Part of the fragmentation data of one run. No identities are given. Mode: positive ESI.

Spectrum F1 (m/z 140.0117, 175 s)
MZ         norm. int.
=====================
76.959     15
78.010     20
78.995     20
79.989     25
80.987     58
82.007     23
88.002     27
88.989     30
90.989     44
97.008     65
99.003     100
106.941    20
109.975    9
110.008    23
122.948    19
122.989    11
124.963    62
124.986    16
129.983    24
137.932    30

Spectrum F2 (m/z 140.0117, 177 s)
MZ         norm. int.
=====================
80.984     9
90.988     21
95.049     12
96.970     13
97.006     64
97.994     14
98.979     7
99.004     100
108.971    8
109.978    14
110.007    13
117.007    15
118.018    22
122.969    7
124.966    23
125.974    20
127.953    14
134.961    8

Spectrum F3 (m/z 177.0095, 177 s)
MZ         norm. int.
=====================
76.999     5
77.988     2
86.003     34
86.997     17
87.996     10
91.054     3
94.987     3
95.009     100
96.006     36
97.005     17
104.014    52
105.014    16
108.994    12
116.007    15
117.005    17
117.999    7
125.012    16
126.010    13
137.000    3
146.008    6
147.014    2
148.003    3

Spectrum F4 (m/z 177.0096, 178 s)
MZ         norm. int.
=====================
76.996     4
77.987     3
78.993     4
86.002     33
86.994     22
87.994     7
91.054     3
95.009     100
95.981     3
96.006     38
97.003     13
104.014    39
105.012    15
107.001    4
108.995    5
116.006    23
117.003    17
118.000    10
125.010    13
126.010    5
146.009    7
147.008    9

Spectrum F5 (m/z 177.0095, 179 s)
MZ         norm. int.
=====================
76.997     6
77.988     7
86.004     24
86.994     13
87.997     10
95.010     100
96.007     34
97.002     6
104.014    51
105.013    10
108.000    4
108.999    3
116.006    16
117.004    12
117.999    6
125.011    11
126.008    5
146.009    5
147.005    6

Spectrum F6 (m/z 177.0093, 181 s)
MZ         norm. int.
=====================
76.998     8
77.990     3
79.022     3
86.003     37
86.994     11
87.995     8
95.009     100
96.007     26
97.004     9
104.014    32
105.014    17
107.001    6
107.999    3
108.996    6
116.006    18
117.004    26
118.000    14
125.010    11
126.009    8
137.006    3
146.009    6
147.005    8

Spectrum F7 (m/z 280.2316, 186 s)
MZ         norm. int.
=====================
91.054     6
95.086     27
105.067    9
105.949    4
106.078    6
107.084    8
109.103    16
119.084    9
121.102    17
133.102    9
136.040    4
146.044    5
147.082    4
147.119    15
155.033    4
161.133    23
177.165    7
202.879    5
202.919    4
203.180    100
204.184    5
262.218    11

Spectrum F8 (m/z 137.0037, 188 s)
MZ         norm. int.
=====================
73.968     2
76.998     3
77.987     19
78.990     5
86.002     18
86.993     57
87.097     2
87.930     4
87.996     6
94.942     2
95.009     100
95.998     77
96.021     3
97.005     3
104.014    40
107.002    3
116.005    8
125.009    3

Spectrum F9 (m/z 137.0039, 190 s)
MZ         norm. int.
=====================
73.981     2
74.013     2
77.988     20
78.982     3
86.004     29
86.993     78
87.876     2
87.926     4
87.997     8
88.993     3
92.984     2
95.009     90
95.999     100
97.005     5
102.950    3
104.014    43
105.022    3
107.001    3
116.006    16
118.992    3
125.008    2

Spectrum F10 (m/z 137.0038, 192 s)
MZ         norm. int.
=====================
74.011     3
77.973     3
77.988     20
78.026     3
80.011     3
86.003     30
86.992     62
87.999     3
90.947     3
91.127     4
95.010     100
95.974     3
95.999     70
96.999     6
99.005     5
100.944    4
104.015    42
105.005    8
105.937    3
116.006    12
118.992    3
134.982    3

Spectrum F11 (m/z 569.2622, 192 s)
MZ         norm. int.
=====================
85.027     6
109.100    6
121.099    9
149.134    7
175.152    8
179.023    7
189.009    8
203.024    7
237.027    9
271.057    7
279.040    31
280.041    6
280.063    6
425.094    7
481.087    34
491.240    9
491.748    7
500.249    100
500.749    46
501.253    11
530.247    7
541.121    7

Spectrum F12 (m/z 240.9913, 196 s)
MZ         norm. int.
=====================
79.021     5
84.958     100
88.935     4
102.973    28
106.947    4
108.049    5
120.941    7
121.994    5
134.977    11
135.920    8
152.990    15
157.001    13
157.978    5
162.973    30
166.983    4
167.022    4
178.969    4
180.984    34
195.964    8
198.998    13
200.010    4
200.994    6

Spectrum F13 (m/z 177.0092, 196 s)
MZ         norm. int.
=====================
76.996     3
77.988     4
86.004     25
86.992     11
87.996     8
91.054     4
95.009     100
96.005     30
97.006     6
104.014    52
105.015    6
106.012    2
108.997    3
116.006    15
117.004    12
118.000    6
125.012    7
126.010    4
146.012    4
147.006    6

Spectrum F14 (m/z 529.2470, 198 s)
MZ         norm. int.
=====================
121.101    12
145.103    6
159.118    7
170.995    12
177.008    18
187.149    10
189.007    13
201.005    7
203.023    7
219.021    16
237.030    12
261.029    9
279.039    41
335.028    13
425.096    12
481.086    33
482.094    9
490.233    13
490.734    7
499.243    100
499.743    33
500.248    11

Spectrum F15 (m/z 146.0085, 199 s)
MZ         norm. int.
=====================
70.957     9
72.936     17
86.001     20
86.992     100
88.002     14
90.948     12
95.007     52
95.999     17
104.014    31
108.960    13
116.006    39
116.912    41
134.922    32
136.918    14

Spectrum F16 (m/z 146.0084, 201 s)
MZ         norm. int.
=====================
71.936     11
73.929     10
76.024     11
76.997     12
77.985     15
79.019     18
86.993     35
87.997     16
90.945     33
91.054     11
95.008     100
96.001     40
104.013    76
108.094    12
108.958    9
114.008    14
115.056    12
116.006    14
116.907    9
118.989    11
120.003    8
134.919    39

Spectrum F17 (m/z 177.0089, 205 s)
MZ         norm. int.
=====================
76.996     10
77.989     9
86.003     26
86.993     19
91.054     7
95.009     100
95.119     3
96.006     25
97.003     16
99.002     2
104.015    47
105.013    16
108.994    10
116.006    28
117.005    14
118.000    13
125.011    10
126.010    18
136.957    3
138.002    3
146.008    8
147.005    7

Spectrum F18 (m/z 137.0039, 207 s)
MZ         norm. int.
=====================
76.996     5
77.986     20
78.011     4
78.051     5
78.991     11
85.973     4
86.003     23
86.956     5
86.992     100
88.113     4
91.985     5
95.010     87
95.999     98
97.000     7
104.015    43
107.000    5
107.990    4
108.009    9
113.022    5
116.004    12
117.001    7
125.011    6

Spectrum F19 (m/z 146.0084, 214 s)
MZ         norm. int.
=====================
70.958     10
76.989     11
77.987     13
86.003     71
86.992     24
89.916     9
90.002     12
90.950     24
95.009     100
95.998     87
103.954    19
104.014    97
107.989    10
108.005    11
116.006    34
116.913    8
116.978    10
120.960    18
127.956    11
134.917    23
135.922    8
143.001    12

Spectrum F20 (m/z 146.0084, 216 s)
MZ         norm. int.
=====================
70.958     13
71.961     8
76.998     8
77.987     26
86.003     31
86.993     30
87.995     5
90.949     12
91.013     6
93.045     5
95.009     100
95.997     36
97.005     6
104.014    32
106.979    5
116.007    9
116.909    7
119.934    5
125.008    7
134.898    7
134.915    15
136.962    5

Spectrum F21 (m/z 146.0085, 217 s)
MZ         norm. int.
=====================
70.956     7
76.994     4
77.988     33
86.006     29
86.992     14
90.945     3
95.010     100
95.999     41
99.935     5
102.938    3
104.015    39
108.960    3
109.965    5
116.007    5
116.909    4
116.996    5
117.904    5
130.071    4
134.917    10
137.942    5

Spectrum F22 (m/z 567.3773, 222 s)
MZ         norm. int.
=====================
79.021     80
105.069    26
109.100    21
119.086    20
121.102    22
133.103    25
145.104    24
159.116    38
161.135    35
187.149    28
189.165    28
201.164    100
203.178    32
213.165    19
261.182    19
349.291    22
395.297    23
407.330    31
435.325    27
436.328    32
453.333    32
471.353    18

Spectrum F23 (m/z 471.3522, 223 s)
MZ         norm. int.
=====================
105.070    47
107.086    60
109.100    39
119.086    69
121.102    31
133.104    48
135.117    29
145.101    35
147.118    29
149.132    26
159.118    65
161.132    96
163.150    28
177.163    33
187.149    28
189.163    71
201.162    100
203.180    34
215.181    41
219.176    30
407.336    55
435.326    30

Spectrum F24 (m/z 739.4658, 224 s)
MZ         norm. int.
=====================
125.099    1
138.093    1
184.073    2
189.165    1
289.180    1
289.217    3
307.188    3
322.252    1
333.196    4
349.236    2
351.151    2
351.215    18
352.213    2
357.217    2
411.236    32
412.242    6
413.302    2
445.289    2
499.258    5
641.390    1
662.184    1
739.464    100

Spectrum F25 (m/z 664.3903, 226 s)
MZ         norm. int.
=====================
111.080    28
210.091    39
226.164    32
262.121    31
273.177    41
282.048    30
296.083    30
323.098    34
324.076    78
334.101    36
392.145    100
412.119    27
464.260    30
495.240    36
547.218    65
563.209    36
586.192    28
615.292    37
618.259    55
628.369    80
646.377    67
647.383    28

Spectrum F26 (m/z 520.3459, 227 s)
MZ         norm. int.
=====================
86.096     19
104.109    25
105.112    3
119.084    5
125.002    25
144.082    4
144.978    6
179.053    3
184.075    100
185.077    8
192.106    4
205.127    6
224.035    4
224.145    3
289.223    5
347.159    4
419.178    8
442.345    4
461.168    4
479.209    4
484.266    3
502.343    6

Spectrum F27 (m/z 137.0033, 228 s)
MZ         norm. int.
=====================
76.994     18
77.989     23
84.109     8
86.003     9
86.992     85
94.987     9
95.009     81
95.999     82
102.952    12
103.992    7
104.014    100
105.012    8
116.005    11
120.965    6
125.012    11

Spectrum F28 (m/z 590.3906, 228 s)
MZ         norm. int.
=====================
184.112    13
194.098    17
195.105    29
196.113    100
197.118    26
213.115    33
214.124    37
262.158    16
263.164    13
264.175    81
265.179    19
282.187    45
488.280    16
496.319    11
501.286    25
502.293    29
503.305    25
504.313    22
554.366    18
572.376    57
573.381    20
590.388    13

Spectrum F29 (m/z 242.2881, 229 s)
MZ         norm. int.
=====================
84.963     11
85.100     8
102.972    6
115.980    12
141.004    8
148.963    5
163.040    6
164.994    4
181.986    6
182.976    5
184.982    6
242.286    100

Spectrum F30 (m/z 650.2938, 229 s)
MZ         norm. int.
=====================
284.052    11
325.152    10
325.704    10
330.107    9
332.120    11
368.125    15
369.122    10
400.137    12
556.228    99
557.236    20
558.225    20
562.204    11
563.206    12
564.209    19
574.238    100
575.252    18
576.242    23
614.275    10
616.299    11
632.279    49
634.280    12
650.292    14

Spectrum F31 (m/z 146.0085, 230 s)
MZ         norm. int.
=====================
74.012     14
77.978     12
78.978     9
80.997     18
86.992     60
90.950     14
91.950     7
95.009     100
95.997     80
96.102     7
99.006     9
102.954    6
104.013    31
107.001    11
107.949    5
116.908    14
117.999    10
123.964    11
130.037    8
133.923    8
134.922    10
138.973    12

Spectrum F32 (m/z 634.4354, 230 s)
MZ         norm. int.
=====================
105.069    1
145.100    1
247.172    4
248.171    1
263.202    1
289.214    2
306.205    45
307.207    6
333.206    3
334.213    1
335.177    1
351.217    26
352.216    4
364.155    1
394.222    5
548.218    2
549.221    1
558.224    2
575.396    2
616.278    2
617.291    1
634.434    100

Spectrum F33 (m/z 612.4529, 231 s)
MZ         norm. int.
=====================
95.086     25
97.063     12
133.102    14
145.102    14
147.117    13
149.134    14
173.132    11
175.115    11
185.134    13
189.165    25
203.187    11
213.163    19
231.175    18
248.202    13
249.189    26
266.213    48
267.199    13
284.223    100
285.227    18
293.212    13
332.158    19
596.299    11

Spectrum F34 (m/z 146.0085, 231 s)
MZ         norm. int.
=====================
70.951     9
72.930     6
74.010     7
77.984     20
86.002     26
86.993     59
88.958     9
91.057     7
94.987     4
95.010     100
96.009     9
97.001     5
101.069    7
102.945    6
104.013    44
105.002    8
108.991    9
109.025    10
116.005    6
117.971    10
119.915    6
136.936    7

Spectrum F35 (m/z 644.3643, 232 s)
MZ         norm. int.
=====================
175.114    14
210.092    14
248.109    15
249.113    22
252.104    22
261.120    17
262.124    51
278.119    19
410.218    15
422.215    24
480.263    20
481.255    15
540.284    23
557.283    23
558.288    100
559.294    36
574.283    25
575.294    44
576.297    15
626.365    25
627.359    15
644.365    93

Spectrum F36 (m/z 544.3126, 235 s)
MZ         norm. int.
=====================
167.075    3
168.081    20
181.089    22
182.096    4
196.113    100
197.116    15
198.127    3
210.126    3
220.110    3
246.130    3
248.142    4
250.159    8
276.175    13
277.181    3
290.191    3
352.207    5
366.225    4
466.277    25
467.280    6
526.296    10
527.301    3
544.310    41

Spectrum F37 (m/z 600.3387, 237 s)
MZ         norm. int.
=====================
210.094    18
261.117    13
273.115    14
276.138    15
278.113    14
298.156    17
394.180    11
395.189    13
436.184    12
448.232    22
449.234    11
506.265    18
513.252    100
514.258    55
515.261    16
524.228    13
524.284    94
525.297    15
564.313    30
582.327    50
583.328    18
600.333    58

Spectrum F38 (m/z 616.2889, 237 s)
MZ         norm. int.
=====================
212.069    23
242.035    15
248.109    13
306.103    12
312.114    16
318.104    13
362.135    13
522.300    16
540.229    14
540.314    56
541.319    18
544.229    34
546.204    13
547.216    52
548.219    17
549.220    13
598.160    14
598.275    100
598.361    13
599.293    44
600.273    35
616.289    40

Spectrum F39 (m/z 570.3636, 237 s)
MZ         norm. int.
=====================
193.091    30
194.098    62
196.103    13
206.098    13
219.106    10
258.127    10
262.159    100
264.166    16
412.182    13
412.222    24
449.221    14
450.242    16
456.072    11
468.266    29
482.271    84
483.282    65
484.290    21
492.262    13
503.346    14
535.346    10
547.977    10
553.350    13

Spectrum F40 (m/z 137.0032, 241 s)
MZ         norm. int.
=====================
75.977     15
77.986     44
80.065     9
86.003     54
86.992     78
87.113     32
95.011     81
96.000     100
104.015    63
116.009    21

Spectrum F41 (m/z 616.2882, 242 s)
MZ         norm. int.
=====================
161.097    12
199.111    12
254.072    10
304.090    11
308.095    12
309.088    14
310.089    10
332.116    13
346.102    9
528.212    13
540.231    11
544.226    30
545.233    12
546.204    14
547.215    35
548.213    15
558.248    21
580.269    10
598.275    100
599.279    35
600.272    11
616.287    43

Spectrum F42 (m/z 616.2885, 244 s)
MZ         norm. int.
=====================
91.052     14
242.039    23
244.062    13
267.081    16
290.068    13
345.102    13
356.123    15
382.099    19
540.229    19
544.238    19
545.240    23
546.207    23
547.214    31
548.214    13
558.243    19
559.252    14
563.319    19
580.279    13
598.279    100
599.280    26
600.283    34
616.289    92

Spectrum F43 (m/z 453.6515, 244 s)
MZ         norm. int.
=====================
131.084    12
134.978    57
152.990    100
159.116    12
171.002    24
176.990    10
194.999    18
211.143    11
212.997    51
215.058    11
230.051    11
231.002    18
239.062    10
262.018    14
284.052    12
304.098    19
310.124    12
320.080    12
333.167    10
341.687    11
407.298    12
435.268    13

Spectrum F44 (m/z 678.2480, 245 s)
MZ         norm. int.
=====================
287.982    8
335.163    12
340.034    11
376.069    11
378.070    8
414.079    7
416.089    7
572.153    6
574.161    8
584.184    21
586.176    9
591.168    9
592.171    10
602.195    100
603.198    28
604.193    37
642.224    15
644.223    9
660.236    25
661.245    7
662.232    14
678.243    10

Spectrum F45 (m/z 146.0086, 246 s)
MZ         norm. int.
=====================
70.976     7
71.925     8
72.986     10
76.998     10
77.986     12
86.002     32
86.030     7
86.992     23
87.931     6
88.914     7
90.946     4
93.958     7
95.010     100
95.999     26
104.016    7
105.069    6
108.921    6
116.974    7
117.914    5
118.066    7
128.953    5
134.901    5

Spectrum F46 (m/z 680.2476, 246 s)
MZ         norm. int.
=====================
287.984    11
324.083    10
335.163    10
342.030    13
343.042    8
351.066    9
378.071    17
392.145    16
414.071    8
486.151    7
563.218    8
586.183    11
594.177    11
603.194    29
604.195    100
605.193    25
643.224    12
644.226    28
661.251    8
662.238    30
663.240    12
680.238    23

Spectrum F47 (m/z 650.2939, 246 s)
MZ         norm. int.
=====================
119.086    15
131.086    11
157.091    7
187.109    7
199.112    8
246.032    100
247.040    10
248.023    8
248.047    7
260.045    10
272.039    7
274.030    8
281.063    7
286.065    7
287.070    11
545.202    9
562.209    9
580.213    10
614.275    14
632.280    73
633.284    19
634.293    13

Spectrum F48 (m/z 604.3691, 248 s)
MZ         norm. int.
=====================
157.095    30
170.097    46
193.127    27
208.075    39
210.090    100
226.163    39
262.121    27
264.133    61
264.178    46
268.172    46
278.153    78
314.199    32
332.201    46
498.268    80
499.275    91
500.289    33
550.332    47
551.338    39
568.343    58
569.343    35
586.355    84
587.377    60

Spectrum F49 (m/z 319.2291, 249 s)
MZ         norm. int.
=====================
79.052     45
84.959     81
118.972    36
134.982    37
143.087    72
162.973    100
167.035    86
173.141    49
177.167    43
180.987    61
197.143    64
198.999    76
202.168    50
225.164    39
230.205    42
239.167    29
242.248    44
250.161    38
255.176    76
316.998    20

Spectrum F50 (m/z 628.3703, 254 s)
MZ         norm. int.
=====================
135.080    15
157.103    11
194.094    12
236.108    15
244.110    14
245.122    11
246.129    28
259.135    22
314.186    11
378.186    11
514.310    10
532.324    18
540.283    14
541.288    42
542.291    32
550.332    14
558.289    27
559.293    32
592.348    19
610.356    61
611.358    20
628.368    100

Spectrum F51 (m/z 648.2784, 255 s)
MZ         norm. int.
=====================
133.098    17
230.040    27
257.054    26
282.071    52
284.054    17
309.102    16
310.063    61
311.071    18
312.062    22
324.081    20
352.076    32
378.087    17
378.121    27
420.138    18
550.206    93
551.209    26
552.206    29
604.271    16
620.279    100
621.291    26
630.261    35
648.275    77

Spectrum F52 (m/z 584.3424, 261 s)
MZ         norm. int.
=====================
218.099    7
245.119    6
246.130    6
258.131    6
259.135    8
262.165    8
278.155    7
304.171    6
309.151    6
314.189    7
350.184    8
364.171    6
496.245    13
497.261    40
498.264    36
514.257    25
515.268    21
516.278    7
548.323    8
566.331    37
567.334    15
584.340    100

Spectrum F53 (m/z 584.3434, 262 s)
MZ         norm. int.
=====================
191.112    6
208.114    8
244.117    7
245.121    9
246.127    9
258.128    6
260.145    6
296.141    9
350.205    6
396.195    6
397.195    8
438.211    7
457.233    8
496.248    9
497.257    34
498.258    16
508.287    6
514.263    15
515.270    15
566.333    61
567.338    11
584.339    100

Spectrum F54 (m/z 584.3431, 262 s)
MZ         norm. int.
=====================
194.097    17
244.113    11
246.127    12
259.133    13
272.151    11
295.130    11
308.140    11
323.164    11
349.189    9
350.193    9
382.212    11
480.263    9
496.250    16
497.258    40
498.268    33
499.276    11
514.261    31
515.265    26
548.320    11
566.329    67
567.334    28
584.340    100

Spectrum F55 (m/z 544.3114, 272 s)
MZ         norm. int.
=====================
154.066    9
155.070    6
167.074    22
168.081    31
169.084    6
169.100    5
179.086    6
180.082    10
181.090    39
182.096    8
194.098    7
195.104    5
196.113    100
197.117    8
199.129    3
248.147    4
450.245    5
466.282    3
468.253    5
469.264    3
528.276    19
529.282    11

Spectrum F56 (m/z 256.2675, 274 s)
MZ         norm. int.
=====================
79.021     10
92.946     6
105.026    7
112.957    7
116.973    7
130.125    7
130.971    8
142.064    5
143.975    6
148.972    6
153.981    6
160.950    6
176.979    7
177.892    3
178.900    3
178.947    24
183.930    7
188.884    6
195.926    6
256.264    100

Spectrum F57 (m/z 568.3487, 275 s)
MZ         norm. int.
=====================
149.097    6
232.113    6
244.113    8
245.121    27
246.128    100
247.132    20
258.127    6
298.159    8
312.172    7
314.191    20
332.200    14
423.221    8
463.254    6
481.265    21
482.267    10
492.293    13
498.266    25
499.268    11
532.326    8
550.336    31
551.339    11
568.346    79

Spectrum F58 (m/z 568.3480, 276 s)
MZ         norm. int.
=====================
232.113    10
233.116    9
244.115    12
245.121    29
246.129    100
247.131    21
258.128    8
262.123    8
262.164    8
314.193    20
332.201    16
422.212    8
463.250    8
481.264    19
482.267    14
492.299    12
498.265    27
499.275    12
532.324    8
550.336    29
551.334    9
568.346    94

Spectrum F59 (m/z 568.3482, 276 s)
MZ         norm. int.
=====================
232.108    9
234.126    8
245.120    33
246.128    100
247.135    25
258.125    22
260.145    10
273.154    11
296.143    11
312.184    7
314.190    32
332.200    16
480.254    9
481.264    13
482.273    12
492.295    17
498.272    35
499.272    8
532.329    10
550.344    29
551.339    9
568.348    67

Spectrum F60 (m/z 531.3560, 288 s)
MZ         norm. int.
=====================
79.020     100
80.025     5
95.087     9
107.087    10
119.087    26
121.098    7
133.064    6
133.098    7
135.120    8
147.118    5
159.116    11
171.117    5
173.133    16
187.148    5
205.168    5
293.229    5
311.240    30
312.250    8
435.331    15
453.341    50
454.345    13
531.357    11

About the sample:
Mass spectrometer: Maxis II HD Bruker q-TOF
Run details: run type: standard
Project: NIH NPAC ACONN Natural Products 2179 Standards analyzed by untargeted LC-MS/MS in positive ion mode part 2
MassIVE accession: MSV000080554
